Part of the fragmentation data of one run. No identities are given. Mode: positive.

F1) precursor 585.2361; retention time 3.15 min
189.0558 : 28; 207.0642 : 28; 261.1152 : 29; 327.1611 : 27; 381.2408 : 30; 409.2394 : 32; 427.2502 : 56; 445.2561 : 100; 463.2702 : 75; 505.2783 : 67

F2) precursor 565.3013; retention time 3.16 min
176.0732 : 9; 189.0550 : 14; 207.0656 : 14; 226.0874 : 17; 243.1034 : 9; 256.1335 : 100; 261.1126 : 13; 274.1451 : 21; 427.2517 : 10; 563.1732 : 11

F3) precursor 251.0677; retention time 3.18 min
105.0341 : 19; 107.0834 : 9; 121.0267 : 18; 166.0507 : 100; 167.0524 : 34; 181.0707 : 7; 182.0476 : 13; 187.0366 : 8; 191.1368 : 8; 195.0673 : 10

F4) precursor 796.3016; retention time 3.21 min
105.0333 : 27; 127.0381 : 11; 207.0681 : 3; 224.1074 : 100; 225.1102 : 15; 242.1178 : 42; 243.1190 : 7; 656.2282 : 4

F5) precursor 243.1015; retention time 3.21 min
105.0321 : 11; 120.0816 : 10; 131.0495 : 27; 173.0606 : 19; 175.0403 : 24; 187.0398 : 12; 189.0547 : 79; 201.0572 : 24; 215.0725 : 9; 243.1014 : 100

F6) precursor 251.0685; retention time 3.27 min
149.1298 : 100; 153.0518 : 62; 162.0274 : 59; 185.0426 : 66; 187.0741 : 67; 195.0734 : 100; 197.1156 : 62; 199.1471 : 57; 213.1088 : 71; 224.0309 : 79

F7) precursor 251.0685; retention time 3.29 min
88.0114 : 14; 114.0455 : 20; 121.0299 : 14; 124.0843 : 11; 165.0534 : 14; 185.0562 : 13; 191.1386 : 12; 232.1074 : 10; 237.0154 : 13; 251.0669 : 100

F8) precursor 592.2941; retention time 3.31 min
207.0641 : 17; 267.0627 : 87; 268.0652 : 15; 349.1398 : 14; 398.1793 : 15; 510.2645 : 18; 528.2805 : 46; 529.2833 : 14; 546.2925 : 17; 592.2925 : 100

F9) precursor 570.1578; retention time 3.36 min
131.0469 : 18; 147.0441 : 45; 176.0712 : 17; 177.0331 : 31; 180.0477 : 23; 226.0537 : 54; 275.0520 : 42; 404.0961 : 100; 405.0969 : 17; 552.1516 : 40

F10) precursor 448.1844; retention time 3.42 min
85.0301 : 7; 97.0313 : 7; 159.0851 : 7; 175.0374 : 37; 187.0382 : 15; 203.0692 : 100; 242.1164 : 9; 245.0803 : 12; 367.1573 : 12; 448.1833 : 37

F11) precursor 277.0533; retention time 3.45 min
91.0211 : 14; 131.0490 : 5; 133.0261 : 5; 187.0391 : 80; 188.0424 : 6; 189.0517 : 5; 229.0502 : 13; 259.0397 : 8; 259.0966 : 30; 277.0551 : 100

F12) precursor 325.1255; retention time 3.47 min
134.0600 : 6; 135.0631 : 2; 239.0706 : 3; 241.0508 : 2; 265.0833 : 15; 266.0873 : 2; 271.0975 : 2; 297.1140 : 3; 307.0948 : 2; 325.1255 : 100

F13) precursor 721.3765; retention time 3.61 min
207.0686 : 4; 376.6667 : 5; 541.3106 : 4; 701.3513 : 9; 703.3663 : 8; 704.3717 : 4; 717.3342 : 4; 718.3491 : 9; 719.3623 : 73; 721.3770 : 100

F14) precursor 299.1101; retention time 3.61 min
116.0693 : 4; 175.0388 : 20; 231.0966 : 11; 237.1127 : 4; 238.0309 : 4; 240.1122 : 4; 243.1030 : 4; 257.2981 : 4; 271.1595 : 4; 299.1130 : 100

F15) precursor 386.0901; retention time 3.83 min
133.0276 : 8; 207.0640 : 18; 230.0535 : 9; 244.0369 : 9; 245.0809 : 8; 253.0425 : 42; 264.0555 : 69; 267.0576 : 8; 272.0375 : 12; 273.0594 : 100

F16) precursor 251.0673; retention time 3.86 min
97.0642 : 11; 111.0828 : 11; 136.0884 : 11; 175.0414 : 11; 177.1350 : 14; 195.0662 : 12; 201.1603 : 15; 205.0687 : 12; 243.1062 : 11; 251.0681 : 100

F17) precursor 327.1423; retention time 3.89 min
207.0670 : 5; 213.0723 : 8; 223.0955 : 8; 239.0711 : 11; 241.0486 : 4; 259.0959 : 3; 271.0964 : 11; 285.1114 : 8; 297.1148 : 9; 327.1443 : 100

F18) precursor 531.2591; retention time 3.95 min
131.0486 : 44; 175.0379 : 23; 259.0931 : 38; 264.1364 : 22; 282.1469 : 30; 284.1044 : 25; 471.2412 : 25; 488.1873 : 100; 497.2905 : 23; 515.3002 : 31

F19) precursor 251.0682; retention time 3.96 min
133.0990 : 6; 137.0589 : 8; 173.1287 : 7; 190.0839 : 8; 196.0616 : 8; 225.0450 : 10; 229.0376 : 6; 232.0959 : 10; 232.1413 : 7; 251.0680 : 100

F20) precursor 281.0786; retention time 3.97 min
87.0448 : 15; 181.0864 : 20; 196.1130 : 100; 204.0725 : 13; 210.1367 : 15; 246.1291 : 19; 254.1599 : 14; 261.1790 : 13; 266.1539 : 28; 281.0754 : 68

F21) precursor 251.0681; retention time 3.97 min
87.0057 : 12; 121.0991 : 17; 128.9848 : 13; 187.1460 : 15; 194.1090 : 12; 195.0647 : 29; 206.1168 : 16; 220.9982 : 14; 224.0732 : 13; 251.0707 : 100

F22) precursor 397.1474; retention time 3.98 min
121.0261 : 2; 137.0579 : 1; 161.1374 : 1; 198.0149 : 1; 325.1242 : 16; 326.1288 : 2; 327.1311 : 1; 378.1123 : 1; 391.1326 : 1; 397.1462 : 100

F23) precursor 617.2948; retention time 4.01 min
157.0678 : 5; 170.0728 : 6; 195.0793 : 15; 207.0663 : 9; 213.0917 : 100; 214.0953 : 18; 329.1405 : 9; 354.0967 : 8; 359.0942 : 6; 375.1429 : 13

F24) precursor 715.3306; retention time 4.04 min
127.0379 : 6; 175.0400 : 5; 207.0655 : 5; 224.1059 : 6; 309.1858 : 5; 359.0976 : 20; 360.0959 : 6; 385.1339 : 6; 697.3246 : 7; 715.3339 : 100

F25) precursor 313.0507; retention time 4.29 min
159.0467 : 8; 167.0446 : 9; 171.0431 : 15; 227.0711 : 10; 241.0995 : 8; 243.0124 : 19; 280.0549 : 10; 283.1346 : 10; 311.1343 : 11; 313.0511 : 100

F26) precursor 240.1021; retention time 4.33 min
105.0330 : 100; 106.0369 : 10; 118.0652 : 19; 122.0590 : 7; 240.1039 : 53

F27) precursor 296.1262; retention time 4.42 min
99.0798 : 5; 163.0323 : 4; 175.0374 : 7; 215.0872 : 6; 231.0948 : 4; 233.0788 : 5; 241.0816 : 4; 251.0662 : 4; 282.0871 : 4; 296.1275 : 100

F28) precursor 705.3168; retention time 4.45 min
243.0998 : 100; 244.1032 : 13; 364.1540 : 29; 365.1566 : 7

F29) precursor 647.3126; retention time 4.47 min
105.0332 : 42; 243.1004 : 64; 244.1014 : 12; 324.1588 : 100; 325.1634 : 34; 326.1752 : 15; 327.1563 : 25; 339.0569 : 13; 365.1665 : 10; 405.6854 : 11

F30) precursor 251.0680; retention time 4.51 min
107.0878 : 21; 131.0485 : 21; 134.0623 : 100; 152.9052 : 20; 166.0895 : 31; 181.0508 : 25; 197.0973 : 34; 212.9508 : 18; 245.0968 : 23; 251.0690 : 89

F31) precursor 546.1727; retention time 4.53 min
267.0627 : 28; 268.0683 : 6; 285.0739 : 8; 302.1004 : 100; 303.1035 : 13

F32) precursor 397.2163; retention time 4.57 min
155.0843 : 17; 173.0952 : 24; 197.0950 : 12; 199.1122 : 7; 219.0795 : 7; 237.1276 : 6; 265.1588 : 18; 303.1379 : 100; 304.1409 : 16; 397.2157 : 14

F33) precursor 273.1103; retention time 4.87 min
109.0996 : 5; 162.0935 : 5; 188.0709 : 6; 202.0859 : 14; 209.1260 : 5; 214.0482 : 8; 229.0733 : 18; 257.0686 : 25; 258.1777 : 5; 273.1095 : 100

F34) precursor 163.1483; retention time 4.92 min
79.0540 : 19; 81.0700 : 71; 89.0579 : 8; 90.0638 : 8; 93.0690 : 19; 106.0725 : 8; 107.0849 : 81; 125.9866 : 9; 161.0411 : 9; 163.1450 : 100

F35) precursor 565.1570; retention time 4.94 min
203.0343 : 6; 245.0777 : 15; 257.0739 : 8; 270.1377 : 6; 272.0925 : 16; 275.2140 : 5; 294.0755 : 100; 295.0787 : 27; 296.0733 : 5; 325.1143 : 6

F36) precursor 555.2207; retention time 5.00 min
175.0421 : 8; 269.0814 : 19; 295.0945 : 8; 297.0732 : 30; 327.1568 : 11; 361.2365 : 22; 399.1447 : 27; 400.1458 : 9; 553.2015 : 9; 555.2230 : 100

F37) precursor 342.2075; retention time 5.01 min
81.0316 : 11; 107.0504 : 9; 121.0294 : 9; 161.1320 : 17; 164.0708 : 22; 180.0662 : 89; 199.1146 : 7; 324.1594 : 8; 340.1674 : 7; 342.2090 : 100

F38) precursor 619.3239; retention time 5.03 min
81.0305 : 12; 125.0565 : 15; 259.1673 : 71; 260.1703 : 11; 281.0777 : 62; 283.0929 : 33; 299.0908 : 17; 361.2347 : 100; 362.2320 : 21; 377.2274 : 9

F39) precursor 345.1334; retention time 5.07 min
175.0390 : 9; 231.0291 : 18; 243.1727 : 12; 273.0764 : 30; 285.1125 : 100; 286.1172 : 11; 289.0678 : 10; 327.1266 : 33; 343.0889 : 9; 345.1354 : 95

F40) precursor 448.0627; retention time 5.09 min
165.9772 : 6; 194.0092 : 100; 195.0114 : 16; 196.0047 : 10; 200.1054 : 3; 281.0776 : 35; 282.0804 : 4; 448.0632 : 17

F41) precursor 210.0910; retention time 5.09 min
143.0718 : 14; 149.0237 : 19; 164.0137 : 17; 170.0620 : 16; 175.0313 : 15; 175.1871 : 25; 176.0429 : 33; 185.0400 : 22; 194.0928 : 24; 210.0940 : 100

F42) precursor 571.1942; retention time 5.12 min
189.0545 : 3; 227.0373 : 4; 297.0747 : 4; 299.1215 : 4; 301.1317 : 4; 327.1583 : 4; 330.1592 : 15; 331.1593 : 3; 568.2308 : 8; 571.1936 : 100

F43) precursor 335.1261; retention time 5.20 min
133.1010 : 5; 140.0062 : 4; 143.0058 : 5; 275.1533 : 4; 311.0592 : 6; 315.1354 : 5; 333.1257 : 6; 333.1684 : 5; 333.1965 : 5; 335.1260 : 100

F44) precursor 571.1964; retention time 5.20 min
137.0270 : 8; 161.1300 : 9; 215.1088 : 7; 243.0728 : 7; 243.0996 : 8; 272.0893 : 10; 274.2697 : 17; 313.1122 : 8; 345.2375 : 7; 571.1944 : 100

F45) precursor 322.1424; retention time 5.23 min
81.0314 : 4; 105.0313 : 3; 121.0278 : 4; 219.1713 : 3; 272.1343 : 3; 281.0800 : 20; 282.0816 : 3; 298.1023 : 4; 320.1383 : 3; 322.1415 : 100

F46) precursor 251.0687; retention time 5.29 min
99.0447 : 4; 134.0607 : 23; 135.0656 : 1; 152.0732 : 4; 159.0798 : 2; 195.0615 : 1; 195.1071 : 1; 196.0652 : 1; 218.1527 : 1; 251.0680 : 100

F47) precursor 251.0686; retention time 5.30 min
99.0435 : 2; 116.0486 : 2; 134.0372 : 1; 134.0602 : 32; 152.0716 : 8; 251.0690 : 100

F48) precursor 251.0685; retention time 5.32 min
99.0450 : 1; 116.0509 : 1; 134.0605 : 24; 152.0721 : 3; 251.0692 : 100

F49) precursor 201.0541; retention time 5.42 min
115.0538 : 10; 117.0703 : 9; 128.0627 : 6; 131.0476 : 11; 145.0649 : 18; 159.0438 : 17; 171.0438 : 9; 172.0510 : 6; 173.0603 : 22; 201.0561 : 100

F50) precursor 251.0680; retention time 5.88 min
107.0757 : 3; 113.0591 : 3; 120.0450 : 3; 141.0231 : 3; 153.1307 : 5; 175.0374 : 3; 182.0457 : 3; 223.0896 : 3; 249.1882 : 9; 251.0693 : 100

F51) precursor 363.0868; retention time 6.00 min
131.0497 : 21; 159.0438 : 4; 189.0554 : 100; 190.0585 : 11; 363.0876 : 7

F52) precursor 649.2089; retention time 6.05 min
259.0956 : 37; 270.0732 : 36; 279.0778 : 38; 288.0832 : 39; 296.0801 : 25; 399.1174 : 100; 400.1255 : 23; 408.1233 : 56; 416.1174 : 28; 528.1630 : 26

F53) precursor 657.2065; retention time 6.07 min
189.0543 : 48; 200.1098 : 70; 259.0953 : 100; 260.1001 : 55; 279.0771 : 44; 288.0835 : 59; 396.1795 : 84; 399.1183 : 67; 415.0963 : 41; 536.1561 : 53

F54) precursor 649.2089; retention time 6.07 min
189.0530 : 70; 259.0981 : 95; 270.0717 : 41; 279.0780 : 53; 288.0848 : 65; 337.1425 : 73; 387.2085 : 54; 391.2467 : 100; 399.1157 : 98; 400.1170 : 82

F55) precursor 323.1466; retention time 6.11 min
227.0555 : 6; 255.0524 : 21; 270.0764 : 100; 271.0782 : 4; 281.0793 : 7; 323.1468 : 40

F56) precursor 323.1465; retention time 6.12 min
136.0758 : 3; 199.0610 : 5; 227.0564 : 7; 255.0527 : 21; 270.0758 : 79; 271.0807 : 4; 281.0771 : 22; 282.0849 : 6; 299.0915 : 5; 323.1471 : 100

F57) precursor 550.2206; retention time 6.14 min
267.0619 : 50; 286.1191 : 11; 465.1439 : 34; 466.1513 : 13; 480.1668 : 38; 481.1723 : 14; 495.1942 : 69; 496.1983 : 13; 509.3263 : 13; 550.2214 : 100

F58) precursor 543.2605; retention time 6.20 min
242.1182 : 6; 280.1305 : 100; 280.2621 : 26; 281.1334 : 25; 281.2646 : 5; 282.1369 : 4; 286.1210 : 36; 287.1226 : 10; 298.2744 : 11; 299.2782 : 4

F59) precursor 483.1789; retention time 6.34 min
189.0529 : 7; 203.0706 : 6; 238.0953 : 9; 243.1015 : 14; 244.0593 : 8; 251.0667 : 8; 252.0733 : 8; 272.0560 : 10; 273.0632 : 15; 483.1785 : 100

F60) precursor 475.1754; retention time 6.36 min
175.0387 : 54; 176.0430 : 7; 187.0388 : 13; 203.0706 : 100; 204.0729 : 11; 229.0861 : 10; 231.1013 : 28; 245.0811 : 38; 246.0851 : 5; 251.0679 : 11

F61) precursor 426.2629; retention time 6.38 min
121.0276 : 72; 122.0320 : 6; 164.0680 : 5; 180.0653 : 22; 181.0667 : 4; 203.0691 : 6; 205.0823 : 3; 264.1244 : 6; 424.2024 : 15; 426.2642 : 100

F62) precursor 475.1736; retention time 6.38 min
175.0384 : 64; 187.0373 : 22; 189.0528 : 22; 203.0699 : 100; 229.0853 : 24; 230.0892 : 12; 231.1020 : 22; 245.0793 : 36; 245.1156 : 23; 251.0677 : 43

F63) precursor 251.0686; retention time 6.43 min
127.0091 : 6; 149.0231 : 9; 159.0334 : 9; 177.0418 : 10; 195.0528 : 11; 195.1007 : 6; 197.1335 : 6; 235.1308 : 12; 238.0789 : 8; 251.0696 : 100

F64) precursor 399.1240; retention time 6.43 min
119.0864 : 9; 134.0602 : 25; 159.0426 : 9; 161.1343 : 12; 185.0602 : 11; 213.0889 : 10; 263.1236 : 12; 329.0804 : 9; 357.0753 : 33; 399.1243 : 100

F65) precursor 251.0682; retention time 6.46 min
107.0825 : 9; 167.1079 : 7; 177.0420 : 9; 179.1244 : 10; 181.0866 : 9; 192.0373 : 8; 195.0616 : 13; 210.9922 : 9; 218.0670 : 8; 251.0696 : 100

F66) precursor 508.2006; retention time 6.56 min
245.1180 : 18; 265.0843 : 7; 267.1000 : 100; 268.1035 : 9; 285.1104 : 18; 291.1066 : 4; 395.1520 : 11; 395.6542 : 6

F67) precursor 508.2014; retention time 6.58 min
134.0597 : 6; 245.1175 : 23; 246.1218 : 5; 265.0844 : 15; 267.1002 : 100; 268.1039 : 11; 285.1102 : 21; 291.1071 : 7; 395.1514 : 13; 395.6526 : 8

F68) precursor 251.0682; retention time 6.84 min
79.0553 : 4; 95.0871 : 4; 119.0867 : 4; 125.0965 : 4; 175.0418 : 5; 178.0033 : 4; 179.0692 : 4; 191.1149 : 4; 238.1501 : 5; 251.0691 : 100

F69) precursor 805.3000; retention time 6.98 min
251.0674 : 5; 265.0854 : 11; 493.1640 : 100; 494.1671 : 29; 495.1688 : 5

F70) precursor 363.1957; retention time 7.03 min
107.0836 : 8; 121.0265 : 8; 143.0132 : 100; 163.1466 : 11; 243.1722 : 89; 244.1738 : 17; 259.1691 : 13; 261.1805 : 13; 361.2320 : 11; 363.1946 : 35

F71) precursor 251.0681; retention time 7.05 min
93.0572 : 11; 111.0421 : 11; 147.1195 : 11; 160.1154 : 12; 176.1139 : 15; 182.9754 : 12; 194.1021 : 12; 223.2034 : 11; 224.0900 : 12; 251.0679 : 100

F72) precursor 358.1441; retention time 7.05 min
91.0545 : 17; 134.0595 : 8; 218.0938 : 10; 224.1085 : 13; 226.0857 : 23; 227.0905 : 4; 236.1065 : 8; 241.1104 : 5; 256.1339 : 100; 257.1358 : 14

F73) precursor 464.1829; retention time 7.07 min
222.0883 : 15; 240.0994 : 5; 265.0838 : 100; 266.0865 : 13; 464.1828 : 76

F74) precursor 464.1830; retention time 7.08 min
222.0891 : 16; 265.0834 : 100; 266.0882 : 13; 464.1828 : 69

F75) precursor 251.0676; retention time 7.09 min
120.0907 : 6; 133.0638 : 17; 187.0358 : 6; 194.0418 : 8; 196.0679 : 6; 197.1018 : 7; 214.0235 : 6; 232.0239 : 6; 249.1859 : 15; 251.0674 : 100

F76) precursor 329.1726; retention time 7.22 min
175.0417 : 4; 239.0724 : 11; 241.0484 : 7; 253.0903 : 6; 271.0998 : 10; 285.1133 : 8; 297.1134 : 9; 327.1585 : 34; 327.2502 : 15; 329.1731 : 100

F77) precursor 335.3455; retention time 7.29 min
79.0747 : 10; 81.0905 : 20; 93.0946 : 8; 95.1106 : 15; 135.1500 : 8; 141.0603 : 7; 159.0740 : 9; 177.0894 : 9; 195.1057 : 8; 335.3455 : 100

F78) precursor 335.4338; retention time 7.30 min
79.0956 : 41; 81.1115 : 75; 93.1178 : 47; 107.1418 : 46; 121.1646 : 98; 147.1933 : 63; 177.1356 : 52; 314.3437 : 100; 314.8481 : 47; 323.3568 : 66

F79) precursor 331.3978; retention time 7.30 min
81.0734 : 93; 81.1121 : 16; 107.1415 : 13; 111.1000 : 58; 129.1215 : 9; 147.1942 : 11; 243.2994 : 100; 244.3073 : 20; 261.3185 : 11; 331.3971 : 31

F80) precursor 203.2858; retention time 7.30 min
81.1122 : 39; 91.1017 : 12; 93.1183 : 24; 105.1252 : 31; 107.1414 : 32; 119.1474 : 56; 120.1527 : 17; 133.1715 : 83; 134.1749 : 13; 147.1939 : 100

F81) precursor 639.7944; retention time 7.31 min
81.0733 : 21; 111.1000 : 15; 169.1725 : 4; 243.2996 : 35; 244.3041 : 5; 331.3977 : 100; 332.4030 : 22

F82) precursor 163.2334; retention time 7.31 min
79.0948 : 9; 81.1121 : 40; 93.1175 : 5; 107.1415 : 100; 121.1637 : 5

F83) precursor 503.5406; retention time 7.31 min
189.1904 : 12; 229.2066 : 15; 258.2104 : 42; 281.2252 : 11; 286.2203 : 46; 287.2256 : 13; 308.3355 : 14; 457.4039 : 90; 458.4088 : 28; 503.5410 : 100

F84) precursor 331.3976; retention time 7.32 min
81.0725 : 78; 81.1114 : 9; 107.1411 : 13; 111.0994 : 45; 119.1458 : 6; 147.1944 : 6; 243.2989 : 100; 244.3017 : 17; 261.3221 : 9; 331.3971 : 26

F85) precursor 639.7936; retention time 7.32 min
81.0730 : 15; 111.0997 : 12; 169.1722 : 4; 243.2990 : 24; 244.3033 : 6; 331.3975 : 100; 332.4016 : 20

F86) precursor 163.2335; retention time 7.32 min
79.0956 : 10; 81.1120 : 66; 93.1186 : 10; 107.1414 : 100; 108.1443 : 7; 121.1639 : 10

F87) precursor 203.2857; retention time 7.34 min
81.1107 : 44; 105.1220 : 14; 107.1403 : 29; 119.1463 : 88; 121.1642 : 27; 133.1710 : 57; 147.1935 : 100; 148.1968 : 12; 161.1818 : 11; 170.1308 : 12

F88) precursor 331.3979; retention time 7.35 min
81.0731 : 78; 81.1127 : 6; 111.0997 : 71; 119.1476 : 7; 147.1925 : 8; 169.1749 : 5; 243.2992 : 100; 244.3033 : 16; 329.3425 : 7; 331.3981 : 30

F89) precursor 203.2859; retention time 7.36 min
81.1121 : 28; 91.1000 : 27; 93.1169 : 18; 105.1252 : 29; 107.1413 : 55; 119.1478 : 100; 133.1712 : 55; 147.1940 : 66; 160.2099 : 18; 161.1793 : 17

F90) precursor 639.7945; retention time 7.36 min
81.0725 : 9; 111.1002 : 13; 169.1747 : 6; 243.2994 : 37; 256.2646 : 10; 331.3982 : 100; 332.4003 : 23; 380.3824 : 19; 381.3799 : 5; 636.7653 : 4

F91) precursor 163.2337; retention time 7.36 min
79.0966 : 5; 81.1119 : 22; 82.1153 : 4; 93.1174 : 5; 107.1417 : 100; 153.1266 : 3

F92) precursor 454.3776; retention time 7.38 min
86.0468 : 6; 113.0894 : 8; 121.0602 : 18; 164.1124 : 9; 175.0862 : 9; 180.1121 : 34; 229.1468 : 48; 230.1487 : 6; 292.1950 : 44; 454.3796 : 100

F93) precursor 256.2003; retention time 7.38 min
176.1169 : 9; 202.1381 : 11; 205.1033 : 14; 224.1664 : 14; 226.1458 : 46; 227.1304 : 9; 227.1502 : 9; 229.1102 : 23; 241.1735 : 9; 256.2011 : 100

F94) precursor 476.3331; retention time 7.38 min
121.0591 : 24; 164.1148 : 29; 180.1147 : 27; 203.1241 : 17; 229.1448 : 28; 242.1800 : 26; 251.1343 : 100; 335.3459 : 28; 408.2547 : 28; 476.3336 : 65

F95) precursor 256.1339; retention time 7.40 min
172.0744 : 7; 201.0550 : 6; 205.0538 : 7; 217.0485 : 8; 224.1087 : 20; 226.0858 : 41; 227.0819 : 8; 229.0503 : 42; 244.0744 : 6; 256.1343 : 100

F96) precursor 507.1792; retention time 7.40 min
189.0547 : 25; 236.1471 : 28; 238.1598 : 23; 264.1387 : 84; 265.0844 : 40; 265.1407 : 24; 266.1555 : 100; 436.1909 : 83; 437.1956 : 21; 507.1805 : 98

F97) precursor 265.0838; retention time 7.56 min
93.0731 : 25; 134.0618 : 33; 180.0781 : 46; 181.0975 : 28; 190.1434 : 28; 205.9878 : 21; 206.0967 : 31; 236.1460 : 32; 249.1157 : 42; 265.0871 : 100

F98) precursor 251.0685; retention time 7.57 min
109.0624 : 7; 133.0988 : 8; 145.0237 : 6; 195.0683 : 9; 195.1020 : 6; 196.1119 : 8; 205.0352 : 7; 210.1281 : 9; 234.1276 : 9; 251.0697 : 100

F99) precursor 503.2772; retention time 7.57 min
203.0689 : 2; 236.1455 : 2; 259.1683 : 12; 264.0992 : 3; 264.1393 : 6; 265.0839 : 13; 445.2352 : 7; 485.2685 : 4; 501.2639 : 23; 503.2780 : 100

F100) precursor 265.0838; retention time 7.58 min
134.0589 : 41; 175.0443 : 22; 208.1106 : 32; 224.0998 : 27; 234.0908 : 50; 236.1409 : 33; 238.1666 : 26; 246.1255 : 20; 250.1593 : 22; 265.0876 : 100

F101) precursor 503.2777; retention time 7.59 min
189.0561 : 14; 259.1681 : 12; 264.1042 : 11; 264.1392 : 10; 265.0841 : 76; 266.1549 : 8; 377.1005 : 9; 485.1966 : 14; 501.2619 : 23; 503.2787 : 100

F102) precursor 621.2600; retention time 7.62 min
266.1527 : 14; 301.1409 : 10; 310.0705 : 21; 310.1061 : 52; 313.1390 : 12; 338.1005 : 100; 339.1031 : 16; 340.1187 : 53; 603.1660 : 15; 621.2614 : 79

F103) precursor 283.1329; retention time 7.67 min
131.0486 : 7; 168.0399 : 5; 189.0535 : 34; 210.0713 : 5; 225.0947 : 6; 262.0753 : 45; 271.0810 : 100; 280.0860 : 20; 281.0891 : 5; 283.1353 : 12

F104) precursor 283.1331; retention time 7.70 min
131.0499 : 29; 159.0404 : 8; 189.0551 : 100; 190.0580 : 11; 203.0690 : 11; 210.0694 : 10; 262.0763 : 43; 271.0800 : 61; 280.0839 : 25; 283.1343 : 43

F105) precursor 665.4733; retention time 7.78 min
81.0306 : 12; 125.0571 : 17; 163.1478 : 3; 183.0995 : 4; 243.1714 : 23; 244.1736 : 4; 343.2236 : 48; 344.2279 : 10; 345.2399 : 100; 346.2433 : 18

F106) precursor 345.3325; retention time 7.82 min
81.0524 : 70; 107.1142 : 6; 125.0909 : 87; 143.1060 : 9; 163.1924 : 9; 183.1478 : 6; 243.2370 : 100; 244.2402 : 13; 261.2536 : 7; 345.3330 : 37

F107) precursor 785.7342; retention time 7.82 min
141.0599 : 38; 159.0754 : 46; 163.1907 : 17; 177.0902 : 32; 203.2330 : 15; 361.3013 : 37; 379.3171 : 100; 380.3222 : 20; 463.3997 : 18; 481.4114 : 24

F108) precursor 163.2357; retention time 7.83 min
79.0965 : 10; 81.1133 : 49; 93.1196 : 9; 107.1429 : 100; 108.1471 : 5

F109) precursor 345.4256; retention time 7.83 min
81.0745 : 62; 107.1427 : 5; 119.1491 : 4; 125.1244 : 73; 143.1433 : 7; 183.1984 : 4; 243.3033 : 100; 244.3066 : 13; 261.3239 : 7; 345.4259 : 44

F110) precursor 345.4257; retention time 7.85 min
81.0744 : 75; 81.1132 : 4; 107.1431 : 7; 125.1244 : 66; 126.1280 : 4; 143.1444 : 9; 243.3036 : 100; 244.3075 : 14; 261.3230 : 6; 345.4261 : 40

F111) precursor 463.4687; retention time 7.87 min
81.1019 : 5; 95.1236 : 4; 127.0667 : 4; 155.0729 : 4; 183.1160 : 11; 201.1335 : 5; 337.4104 : 100; 338.4148 : 22; 339.4173 : 3

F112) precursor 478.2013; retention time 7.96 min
105.0326 : 54; 220.1116 : 100; 221.1135 : 20; 229.0869 : 16; 238.1207 : 27; 251.0668 : 30; 267.0632 : 20; 337.2737 : 68; 342.1543 : 20; 356.1651 : 26

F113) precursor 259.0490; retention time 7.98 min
189.0192 : 7; 201.0168 : 7; 205.0113 : 4; 213.0146 : 4; 217.0109 : 5; 227.0264 : 8; 229.0072 : 30; 243.0197 : 4; 244.0322 : 5; 259.0496 : 100

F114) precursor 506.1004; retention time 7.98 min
196.0781 : 1; 238.1151 : 3; 264.0507 : 9; 265.0349 : 43; 266.0390 : 9; 266.1038 : 12; 506.1010 : 100

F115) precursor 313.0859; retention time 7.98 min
175.0075 : 100; 188.0386 : 12; 215.0327 : 17; 229.0451 : 14; 231.0592 : 48; 244.0922 : 12; 257.0337 : 56; 299.1109 : 12; 311.0695 : 35; 313.0865 : 77

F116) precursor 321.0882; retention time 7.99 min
252.0289 : 2; 253.0385 : 11; 254.0409 : 2; 284.0144 : 1; 321.0887 : 100

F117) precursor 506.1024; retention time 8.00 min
189.0213 : 2; 208.0734 : 1; 238.1165 : 3; 255.0538 : 2; 264.0522 : 9; 265.0354 : 34; 266.0388 : 7; 266.1059 : 9; 267.1090 : 2; 506.1025 : 100

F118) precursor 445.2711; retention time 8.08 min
98.9839 : 15; 107.0845 : 7; 155.0098 : 52; 156.0138 : 5; 183.0419 : 100; 215.0271 : 5; 263.2422 : 6; 283.0946 : 10; 443.2164 : 6; 443.2912 : 5

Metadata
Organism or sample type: Citrus sinensis
Acquired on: maXis 4G
Preparation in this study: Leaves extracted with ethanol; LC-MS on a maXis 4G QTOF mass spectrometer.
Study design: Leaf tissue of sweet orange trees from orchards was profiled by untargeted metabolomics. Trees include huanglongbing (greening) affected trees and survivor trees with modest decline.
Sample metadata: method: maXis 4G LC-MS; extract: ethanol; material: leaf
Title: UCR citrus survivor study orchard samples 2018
